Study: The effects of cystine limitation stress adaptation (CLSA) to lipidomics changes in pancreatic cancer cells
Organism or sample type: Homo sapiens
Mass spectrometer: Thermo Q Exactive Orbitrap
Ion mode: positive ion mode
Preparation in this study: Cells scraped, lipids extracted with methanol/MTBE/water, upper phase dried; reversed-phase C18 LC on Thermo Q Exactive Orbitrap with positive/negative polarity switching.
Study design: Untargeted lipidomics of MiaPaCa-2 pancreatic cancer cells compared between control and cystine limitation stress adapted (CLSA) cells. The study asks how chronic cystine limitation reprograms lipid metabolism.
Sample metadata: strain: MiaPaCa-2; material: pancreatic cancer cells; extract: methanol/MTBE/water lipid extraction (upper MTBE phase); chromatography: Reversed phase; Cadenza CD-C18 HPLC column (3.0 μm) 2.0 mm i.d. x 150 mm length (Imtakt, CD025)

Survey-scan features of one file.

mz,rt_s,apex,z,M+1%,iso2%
327.1415,112,1.9e6,-,-,-
299.2444,112,1.7e6,-,-,-
189.1349,112,1.6e6,-,-,-
148.0428,112,1.3e6,-,-,-
367.1729,112,1.2e6,-,-,-
441.2099,112,1.2e6,-,-,-
457.2052,112,6.8e5,-,-,-
218.1388,115,5.9e6,-,-,-
298.0970,115,5.1e6,-,-,-
174.1490,115,3.7e6,-,-,-
244.1545,115,3.5e6,-,-,-
274.1649,115,3.4e6,-,-,-
157.0836,115,3.4e6,-,-,-
195.1230,115,3.2e6,-,-,-
227.1755,115,3.2e6,-,-,-
180.1021,115,3.1e6,-,-,-
188.1283,115,3.0e6,-,-,-
276.1596,115,2.9e6,-,-,-
312.1385,115,2.4e6,-,-,-
416.2280,115,2.4e6,-,-,-
261.1024,115,2.3e6,-,-,-
202.1439,115,2.2e6,-,-,-
311.1466,115,2.2e6,-,-,-
295.1527,115,2.0e6,-,-,-
267.1207,115,2.0e6,-,-,-
287.2444,115,1.9e6,-,-,-
269.1368,115,1.8e6,-,-,-
302.1599,115,1.7e6,-,-,-
153.0911,115,1.7e6,-,-,-
188.1647,115,1.6e6,-,-,-
251.1256,115,1.5e6,-,-,-
272.1493,115,1.5e6,-,-,-
325.1624,115,1.4e6,-,-,-
323.1466,115,1.4e6,-,-,-
216.1232,115,1.4e6,-,-,-
293.1364,115,1.3e6,-,-,-
213.2326,115,1.3e6,-,-,-
341.1574,115,1.3e6,-,-,-
271.1153,115,1.2e6,-,-,-
339.1416,115,1.2e6,-,-,-
385.1835,115,1.0e6,-,-,-
218.1752,115,1.0e6,-,-,-
165.0912,115,1.0e6,-,-,-
187.0967,115,9.4e5,-,-,-
186.1127,115,9.4e5,-,-,-
289.1639,115,8.9e5,-,-,-
190.1074,115,5.9e5,-,-,-
246.1701,119,4.6e6,-,-,-
290.1962,119,4.6e6,-,-,-
288.2170,119,3.6e6,-,-,-
262.1650,119,3.6e6,-,-,-
258.1701,119,3.5e6,-,-,-
288.1807,119,3.5e6,-,-,-
169.0860,119,3.3e6,-,-,-
274.2013,119,3.2e6,-,-,-
302.1963,119,3.2e6,-,-,-
193.1436,119,3.0e6,-,-,-
286.1650,119,2.9e6,-,-,-
300.1807,119,2.6e6,-,-,-
230.1752,119,2.6e6,-,-,-
276.1806,119,2.5e6,-,-,-
286.2014,119,2.4e6,-,-,-
344.2432,119,2.3e6,-,-,-
260.1493,119,2.3e6,-,-,-
328.2483,119,2.3e6,-,-,-
202.1075,119,2.3e6,-,-,-
230.1388,119,2.2e6,-,-,-
216.1596,119,2.1e6,-,-,-
300.2169,119,2.1e6,-,-,-
183.1018,119,2.1e6,-,-,-
332.2064,119,2.0e6,-,-,-
258.2065,119,1.8e6,-,-,-
344.2069,119,1.8e6,-,-,-
342.2276,119,1.7e6,-,-,-
227.1279,119,1.7e6,-,-,-
314.1962,119,1.6e6,-,-,-
171.1017,119,1.6e6,-,-,-
227.1642,119,1.6e6,-,-,-
201.1124,119,1.5e6,-,-,-
211.1331,119,1.5e6,-,-,-
328.2119,119,1.5e6,-,-,-
185.1177,119,1.5e6,-,-,-
276.2171,119,1.5e6,-,-,-
213.1123,119,1.5e6,-,-,-
234.1337,119,1.5e6,-,-,-
197.1175,119,1.4e6,-,-,-
372.2382,119,1.4e6,-,-,-
330.1910,119,1.4e6,-,-,-
167.1067,119,1.3e6,-,-,-
245.1373,119,1.3e6,-,-,-
278.1963,119,1.3e6,-,-,-
155.1067,119,1.3e6,-,-,-
283.1526,119,1.3e6,-,-,-
181.1224,119,1.3e6,-,-,-
213.1486,119,1.3e6,-,-,-
364.1965,119,1.2e6,-,-,-
195.1381,119,1.2e6,-,-,-
294.1916,119,1.1e6,-,-,-
229.1436,119,1.1e6,-,-,-
356.2069,119,1.1e6,-,-,-
